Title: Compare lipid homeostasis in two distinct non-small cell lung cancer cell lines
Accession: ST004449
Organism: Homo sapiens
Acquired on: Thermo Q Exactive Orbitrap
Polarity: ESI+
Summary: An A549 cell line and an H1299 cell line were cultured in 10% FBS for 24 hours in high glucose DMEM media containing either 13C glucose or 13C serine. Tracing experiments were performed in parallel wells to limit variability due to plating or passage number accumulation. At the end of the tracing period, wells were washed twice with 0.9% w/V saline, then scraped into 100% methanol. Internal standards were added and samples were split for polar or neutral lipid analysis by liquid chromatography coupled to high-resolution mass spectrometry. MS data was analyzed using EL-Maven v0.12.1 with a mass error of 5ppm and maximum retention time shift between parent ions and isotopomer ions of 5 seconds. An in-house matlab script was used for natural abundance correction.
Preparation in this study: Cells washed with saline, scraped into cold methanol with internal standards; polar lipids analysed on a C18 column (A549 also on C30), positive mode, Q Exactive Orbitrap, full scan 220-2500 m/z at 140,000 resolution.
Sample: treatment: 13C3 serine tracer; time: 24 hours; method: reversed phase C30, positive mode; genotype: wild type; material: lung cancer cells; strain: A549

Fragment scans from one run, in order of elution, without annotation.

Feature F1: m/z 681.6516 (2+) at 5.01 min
strong [over 50%]: 381.383	645.631
medium [10 to 50%]: 100.112	364.358
weak [up to 10%]: 66.235	68.055	70.395	76.371	77.492	132.641	205.417	297.024	309.018	527.621

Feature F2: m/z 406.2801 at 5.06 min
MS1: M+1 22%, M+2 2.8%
strong [over 50%]: 129.018	185.080
medium [10 to 50%]: 124.863	156.104	167.066	214.792	300.930

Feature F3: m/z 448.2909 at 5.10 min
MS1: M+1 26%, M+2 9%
strong [over 50%]: 129.018	165.944	185.081	268.824	270.125	355.962
medium [10 to 50%]: 99.906	149.821	185.958	326.381	356.235

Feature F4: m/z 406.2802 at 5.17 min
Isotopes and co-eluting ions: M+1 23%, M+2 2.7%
strong [over 50%]: 129.018	185.081
medium [10 to 50%]: 52.909	59.911	93.962

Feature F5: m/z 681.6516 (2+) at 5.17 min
strong [over 50%]: 381.384
medium [10 to 50%]: 100.112	364.358	645.629
weak [up to 10%]: 53.694	55.167	187.223	519.215

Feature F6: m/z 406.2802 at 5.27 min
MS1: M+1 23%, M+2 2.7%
strong [over 50%]: 129.018	185.081
medium [10 to 50%]: 75.088	133.124	217.977	336.673

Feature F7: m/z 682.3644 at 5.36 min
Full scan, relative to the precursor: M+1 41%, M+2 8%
strong [over 50%]: 100.112	381.383	581.242
medium [10 to 50%]: 52.947	88.882	302.868	337.022	357.151	382.387	393.084	525.180	637.301	645.624	646.629

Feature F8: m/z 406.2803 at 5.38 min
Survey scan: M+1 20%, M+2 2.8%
strong [over 50%]: 129.018	185.082
medium [10 to 50%]: 60.978	87.971	121.058	263.278	325.152

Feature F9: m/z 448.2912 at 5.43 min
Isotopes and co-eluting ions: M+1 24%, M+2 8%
strong [over 50%]: 129.018	185.081
medium [10 to 50%]: 75.913	174.854	228.873	287.845

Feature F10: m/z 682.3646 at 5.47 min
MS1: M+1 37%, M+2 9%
strong [over 50%]: 381.381	581.238
medium [10 to 50%]: 58.071	73.977	78.048	100.112	111.031	382.389	436.887	525.177	641.971	645.630	646.629

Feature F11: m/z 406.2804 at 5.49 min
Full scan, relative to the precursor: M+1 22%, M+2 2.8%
strong [over 50%]: 129.018	185.080
medium [10 to 50%]: 74.919	80.061	89.074	162.985	257.772	271.815

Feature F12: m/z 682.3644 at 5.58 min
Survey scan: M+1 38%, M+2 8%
strong [over 50%]: 100.112	381.386	382.386
medium [10 to 50%]: 190.094	306.955	357.691	364.355	525.176	581.241	645.626	646.627

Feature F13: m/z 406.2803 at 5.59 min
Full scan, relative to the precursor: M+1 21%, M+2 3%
strong [over 50%]: 129.018	185.081
medium [10 to 50%]: 84.973	224.978	259.154

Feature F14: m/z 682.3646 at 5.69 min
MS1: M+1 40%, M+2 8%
strong [over 50%]: 381.384
medium [10 to 50%]: 85.972	100.112	127.912	382.387	581.241	645.618	646.631

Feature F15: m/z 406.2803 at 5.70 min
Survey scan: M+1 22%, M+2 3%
strong [over 50%]: 129.018	185.081
medium [10 to 50%]: 68.076	177.972	277.840

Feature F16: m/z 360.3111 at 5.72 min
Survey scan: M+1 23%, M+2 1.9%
strong [over 50%]: 50.403	51.210	59.520	64.240	90.926	110.606	255.193

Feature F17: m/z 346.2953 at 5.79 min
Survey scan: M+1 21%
strong [over 50%]: 135.917	223.069

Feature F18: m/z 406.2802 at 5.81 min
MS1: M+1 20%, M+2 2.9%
strong [over 50%]: 129.018	185.081
medium [10 to 50%]: 84.925	102.883	104.112	122.847	288.039	322.206

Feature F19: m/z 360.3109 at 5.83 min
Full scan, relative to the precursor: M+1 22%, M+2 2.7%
strong [over 50%]: 55.680	64.482	97.160	101.485	215.721	247.844	249.618	306.413	308.767

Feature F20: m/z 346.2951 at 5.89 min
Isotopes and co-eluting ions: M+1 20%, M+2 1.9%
strong [over 50%]: 68.957	84.983	173.879	214.795	311.996

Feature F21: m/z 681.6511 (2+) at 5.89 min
strong [over 50%]: 381.383	645.628
medium [10 to 50%]: 100.112	364.357
weak [up to 10%]: 56.313	69.450	75.410	106.967	109.940	117.138	144.217	193.473	228.081	315.176

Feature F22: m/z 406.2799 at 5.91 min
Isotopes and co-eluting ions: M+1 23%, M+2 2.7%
strong [over 50%]: 129.018	185.081
medium [10 to 50%]: 79.020	126.028	129.888	131.139	185.032

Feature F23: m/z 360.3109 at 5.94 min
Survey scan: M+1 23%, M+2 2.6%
strong [over 50%]: 69.999	80.871	102.855	352.741

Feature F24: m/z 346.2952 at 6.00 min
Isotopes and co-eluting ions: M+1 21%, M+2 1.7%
strong [over 50%]: 187.169	194.881	202.030	205.977	256.227	342.801

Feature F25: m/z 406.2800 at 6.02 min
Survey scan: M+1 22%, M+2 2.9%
strong [over 50%]: 129.018	185.081
medium [10 to 50%]: 196.094	239.071	248.835

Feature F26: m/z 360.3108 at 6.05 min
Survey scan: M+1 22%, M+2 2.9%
strong [over 50%]: 54.115	59.969	66.117	72.112	103.283	104.396	107.097	110.453	243.402

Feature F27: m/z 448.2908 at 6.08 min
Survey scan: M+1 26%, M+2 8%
strong [over 50%]: 129.018	157.013	185.080
medium [10 to 50%]: 89.070	123.927

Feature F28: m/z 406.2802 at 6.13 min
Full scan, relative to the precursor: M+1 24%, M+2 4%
strong [over 50%]: 129.018	185.080
medium [10 to 50%]: 63.003	86.910	122.938	125.876	183.890	316.886

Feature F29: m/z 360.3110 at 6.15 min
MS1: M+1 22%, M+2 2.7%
strong [over 50%]: 54.058	90.977	121.095	139.975	146.152	162.817	272.175

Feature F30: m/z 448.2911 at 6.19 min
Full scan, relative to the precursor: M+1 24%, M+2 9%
strong [over 50%]: 79.979	185.081	187.016	273.748	282.848	354.384
medium [10 to 50%]: 65.074	79.111	88.983	90.059

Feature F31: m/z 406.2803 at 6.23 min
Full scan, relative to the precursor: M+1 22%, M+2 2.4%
strong [over 50%]: 129.018	185.081
medium [10 to 50%]: 62.969	66.984	72.970	105.101	107.904	121.061	132.023	139.906	178.974	314.689

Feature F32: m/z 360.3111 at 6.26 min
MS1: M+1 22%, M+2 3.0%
strong [over 50%]: 73.736	190.599	262.514

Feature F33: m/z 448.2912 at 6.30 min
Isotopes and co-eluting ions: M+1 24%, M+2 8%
strong [over 50%]: 105.855	129.018	185.080	303.839	420.431
medium [10 to 50%]: 225.160

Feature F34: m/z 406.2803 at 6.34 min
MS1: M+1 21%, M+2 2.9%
strong [over 50%]: 185.080
medium [10 to 50%]: 107.057	129.018	139.961

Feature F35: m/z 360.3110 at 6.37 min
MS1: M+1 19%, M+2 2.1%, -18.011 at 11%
strong [over 50%]: 51.943	88.983	89.006	160.125	162.175	255.139	263.785	279.070	337.371

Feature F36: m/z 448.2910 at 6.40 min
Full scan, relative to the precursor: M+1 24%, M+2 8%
strong [over 50%]: 129.018	157.013	185.081	277.349	285.342
medium [10 to 50%]: 60.043	76.990	87.028	166.798

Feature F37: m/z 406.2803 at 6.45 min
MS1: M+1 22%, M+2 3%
strong [over 50%]: 129.018	185.081
medium [10 to 50%]: 78.106	126.151	210.252	214.777

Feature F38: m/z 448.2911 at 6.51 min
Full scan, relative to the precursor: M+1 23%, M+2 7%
strong [over 50%]: 157.012	185.081
medium [10 to 50%]: 83.873	136.005	148.088	363.997

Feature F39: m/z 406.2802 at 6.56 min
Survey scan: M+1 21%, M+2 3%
strong [over 50%]: 129.018	185.081
medium [10 to 50%]: 67.936	181.920

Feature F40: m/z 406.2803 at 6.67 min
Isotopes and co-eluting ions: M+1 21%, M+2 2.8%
strong [over 50%]: 129.018	185.081
medium [10 to 50%]: 99.081	100.949	155.061

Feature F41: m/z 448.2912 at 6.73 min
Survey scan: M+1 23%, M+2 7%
strong [over 50%]: 56.327	60.800	61.280	66.515	71.337	78.838	109.369	112.416	114.562	129.018	185.081	203.740	288.215

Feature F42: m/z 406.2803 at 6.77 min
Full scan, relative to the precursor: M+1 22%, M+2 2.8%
strong [over 50%]: 129.018	185.080
medium [10 to 50%]: 174.166	185.167	273.133	359.413

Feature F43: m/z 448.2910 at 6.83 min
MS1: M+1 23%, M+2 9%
strong [over 50%]: 50.617	54.185	54.852	90.807	107.157	126.373	126.457	129.018	155.787	157.013	163.479	185.081	232.475	247.711

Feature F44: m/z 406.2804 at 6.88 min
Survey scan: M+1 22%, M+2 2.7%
strong [over 50%]: 129.018	185.081
medium [10 to 50%]: 54.057	69.103	113.070

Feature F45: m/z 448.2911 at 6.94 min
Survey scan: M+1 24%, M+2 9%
strong [over 50%]: 129.018	157.013	185.081
medium [10 to 50%]: 246.085	248.229	313.727	413.662

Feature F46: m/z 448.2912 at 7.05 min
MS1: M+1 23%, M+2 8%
strong [over 50%]: 129.017	177.788	185.081	306.349	356.045
medium [10 to 50%]: 55.038	76.084	139.001

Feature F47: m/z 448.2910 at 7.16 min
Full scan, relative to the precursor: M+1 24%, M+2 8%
strong [over 50%]: 148.936	157.013	185.080	203.954	368.209
medium [10 to 50%]: 129.018

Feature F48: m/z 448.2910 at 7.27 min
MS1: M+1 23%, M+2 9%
strong [over 50%]: 151.147	157.012	185.081
medium [10 to 50%]: 93.413

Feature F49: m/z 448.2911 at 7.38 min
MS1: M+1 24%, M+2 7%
strong [over 50%]: 129.018	185.080
medium [10 to 50%]: 55.897	173.035	182.787	332.977

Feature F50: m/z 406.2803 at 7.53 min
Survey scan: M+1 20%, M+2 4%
strong [over 50%]: 185.081
medium [10 to 50%]: 129.018	214.812	227.245	250.217	295.358	305.245	325.363

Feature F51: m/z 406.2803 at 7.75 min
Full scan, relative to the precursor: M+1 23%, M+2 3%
strong [over 50%]: 129.018	185.080
medium [10 to 50%]: 113.865	120.119

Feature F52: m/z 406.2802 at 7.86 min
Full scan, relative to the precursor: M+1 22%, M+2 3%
strong [over 50%]: 129.018	185.081
medium [10 to 50%]: 53.931	201.062	208.215	274.263	346.856	355.909

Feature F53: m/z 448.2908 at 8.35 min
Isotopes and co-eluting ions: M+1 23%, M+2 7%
strong [over 50%]: 129.018	157.013	185.080
medium [10 to 50%]: 408.269	440.469

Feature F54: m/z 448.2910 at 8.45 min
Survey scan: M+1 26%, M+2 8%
strong [over 50%]: 129.018	157.014	185.081	205.153	417.180
medium [10 to 50%]: 159.166	202.222

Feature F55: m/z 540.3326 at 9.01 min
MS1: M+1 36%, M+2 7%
strong [over 50%]: 89.910	206.098	435.928	505.892

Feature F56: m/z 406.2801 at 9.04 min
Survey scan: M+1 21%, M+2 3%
strong [over 50%]: 129.018	185.080
medium [10 to 50%]: 58.041	291.963	387.455

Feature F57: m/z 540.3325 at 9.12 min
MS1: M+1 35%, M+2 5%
strong [over 50%]: 59.049	102.972	121.126	123.850	154.061	395.191	408.431

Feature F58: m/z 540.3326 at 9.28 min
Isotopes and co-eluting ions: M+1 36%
strong [over 50%]: 81.932	136.088	196.848	202.930	307.788	389.367

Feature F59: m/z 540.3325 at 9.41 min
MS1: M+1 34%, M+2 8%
strong [over 50%]: 55.973	61.951	151.967	176.160	277.127	367.364	484.765

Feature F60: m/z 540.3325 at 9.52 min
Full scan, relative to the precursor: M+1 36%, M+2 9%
strong [over 50%]: 52.069	70.014	109.062	262.305	329.677	360.135	369.451

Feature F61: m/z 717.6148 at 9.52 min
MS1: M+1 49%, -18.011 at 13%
strong [over 50%]: 105.070	384.325
medium [10 to 50%]: 58.983	84.096	108.056	113.089	131.085	159.055	484.264	600.973

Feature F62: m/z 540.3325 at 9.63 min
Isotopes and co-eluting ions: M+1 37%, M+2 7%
strong [over 50%]: 54.039	76.047	166.047	251.216	271.169	271.920	275.318

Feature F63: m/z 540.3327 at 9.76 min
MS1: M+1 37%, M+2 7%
strong [over 50%]: 68.067	88.904	105.109	332.160	346.069

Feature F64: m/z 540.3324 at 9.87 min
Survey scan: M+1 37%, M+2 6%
strong [over 50%]: 86.958	88.051	108.052	110.119	118.053	221.802	353.209	386.685	433.943	503.058

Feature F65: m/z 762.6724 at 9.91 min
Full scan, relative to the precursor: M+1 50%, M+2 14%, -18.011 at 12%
strong [over 50%]: 105.070	384.325	401.351	417.346
medium [10 to 50%]: 174.889	206.257	214.804	382.311	696.154

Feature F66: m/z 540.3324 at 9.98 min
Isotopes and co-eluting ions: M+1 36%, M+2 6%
strong [over 50%]: 59.508	62.370	78.047	104.910	138.551	173.688

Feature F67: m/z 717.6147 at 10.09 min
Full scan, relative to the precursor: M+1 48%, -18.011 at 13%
strong [over 50%]: 105.070	372.326	384.324
medium [10 to 50%]: 185.053	271.858	274.062	289.290	382.309	399.333	401.351

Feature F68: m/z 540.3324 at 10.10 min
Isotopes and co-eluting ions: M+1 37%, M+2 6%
strong [over 50%]: 53.806	56.368	56.721	77.450	119.979	170.556	217.563	269.441	301.552	305.437

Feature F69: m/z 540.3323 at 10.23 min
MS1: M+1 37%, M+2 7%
strong [over 50%]: 57.949	65.013	119.974	133.121	150.899	180.905	373.380	398.691	415.874	457.082

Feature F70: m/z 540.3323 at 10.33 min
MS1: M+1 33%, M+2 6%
strong [over 50%]: 95.886	98.874	155.894	213.900	460.840	483.303

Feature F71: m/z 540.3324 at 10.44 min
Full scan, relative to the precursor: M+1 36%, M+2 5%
strong [over 50%]: 180.046	340.652	406.735	451.659	507.123

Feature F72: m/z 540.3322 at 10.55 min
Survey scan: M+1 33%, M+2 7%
strong [over 50%]: 74.964	82.870	91.065	98.967	102.072	147.080	228.240	249.279

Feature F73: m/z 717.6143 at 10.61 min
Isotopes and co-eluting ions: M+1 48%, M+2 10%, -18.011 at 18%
strong [over 50%]: 105.070	384.325	401.350
medium [10 to 50%]: 382.308	479.568

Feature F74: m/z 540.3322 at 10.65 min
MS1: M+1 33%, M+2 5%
strong [over 50%]: 78.704	91.626	120.799	132.677	152.432	306.508	429.932

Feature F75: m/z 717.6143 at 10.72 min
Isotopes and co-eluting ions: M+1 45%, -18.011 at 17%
strong [over 50%]: 105.070	384.325
medium [10 to 50%]: 91.992	243.816	251.199	265.065	355.297	399.338	401.350	680.389

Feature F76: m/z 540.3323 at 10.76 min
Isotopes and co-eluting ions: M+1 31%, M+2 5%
strong [over 50%]: 88.969	144.137	216.142	282.807

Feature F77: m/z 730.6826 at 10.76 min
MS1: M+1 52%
strong [over 50%]: 384.326	386.341
medium [10 to 50%]: 102.116	105.070	207.840	213.837	215.088	334.943	401.350	403.372	443.829

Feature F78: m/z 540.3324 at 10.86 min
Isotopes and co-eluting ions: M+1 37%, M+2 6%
strong [over 50%]: 170.810	250.996	272.771	356.001	472.396

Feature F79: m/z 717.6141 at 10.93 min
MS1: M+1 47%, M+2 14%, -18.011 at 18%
strong [over 50%]: 105.070	384.325
medium [10 to 50%]: 75.079	145.180	146.983	212.051	297.334	327.828	382.310	397.208	399.335	401.350	496.560	527.758

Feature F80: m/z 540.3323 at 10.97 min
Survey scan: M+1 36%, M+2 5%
strong [over 50%]: 61.732	62.645	67.187	108.195	121.049	174.635	206.691

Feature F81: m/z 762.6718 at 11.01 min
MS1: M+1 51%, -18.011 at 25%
strong [over 50%]: 105.070	384.326
medium [10 to 50%]: 59.963	61.978	129.885	212.120	311.887	355.366	371.754	382.310	401.348	406.676	484.558

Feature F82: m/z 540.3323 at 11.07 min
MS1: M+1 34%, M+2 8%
strong [over 50%]: 91.044	109.001	307.721	376.971	393.399	497.569	507.004

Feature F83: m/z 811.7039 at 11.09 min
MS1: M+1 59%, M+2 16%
strong [over 50%]: 111.091
weak [up to 10%]: 123.186	123.272	198.491	201.264	459.367

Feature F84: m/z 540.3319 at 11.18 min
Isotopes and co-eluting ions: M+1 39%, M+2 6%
strong [over 50%]: 102.888	398.744	462.564	484.520	504.954

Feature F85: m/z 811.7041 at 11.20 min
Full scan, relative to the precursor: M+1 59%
strong [over 50%]: 111.091
weak [up to 10%]: 92.209	120.783	126.314	141.266	143.973	618.770

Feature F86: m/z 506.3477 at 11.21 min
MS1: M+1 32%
strong [over 50%]: 63.912	240.751	338.419	339.662	420.504	433.668	484.658

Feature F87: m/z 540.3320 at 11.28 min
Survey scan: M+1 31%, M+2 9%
strong [over 50%]: 55.178	56.051	88.286	115.306	116.326	215.396	254.183	363.633	390.012

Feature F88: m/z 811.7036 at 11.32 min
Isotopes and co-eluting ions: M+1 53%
strong [over 50%]: 111.092
weak [up to 10%]: 69.920	83.882	100.896	105.052	115.890	174.124	228.923	355.050	361.241

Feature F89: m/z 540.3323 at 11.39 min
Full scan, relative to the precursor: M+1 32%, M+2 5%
strong [over 50%]: 201.887	208.997	215.832	245.076	463.344

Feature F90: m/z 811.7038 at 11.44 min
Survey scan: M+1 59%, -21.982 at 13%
strong [over 50%]: 111.092
weak [up to 10%]: 99.028	257.051	440.329	470.834	492.651	592.098	740.420

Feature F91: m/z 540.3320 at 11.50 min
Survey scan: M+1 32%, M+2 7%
strong [over 50%]: 89.909	144.063	168.897	182.812	215.238	271.790	289.182
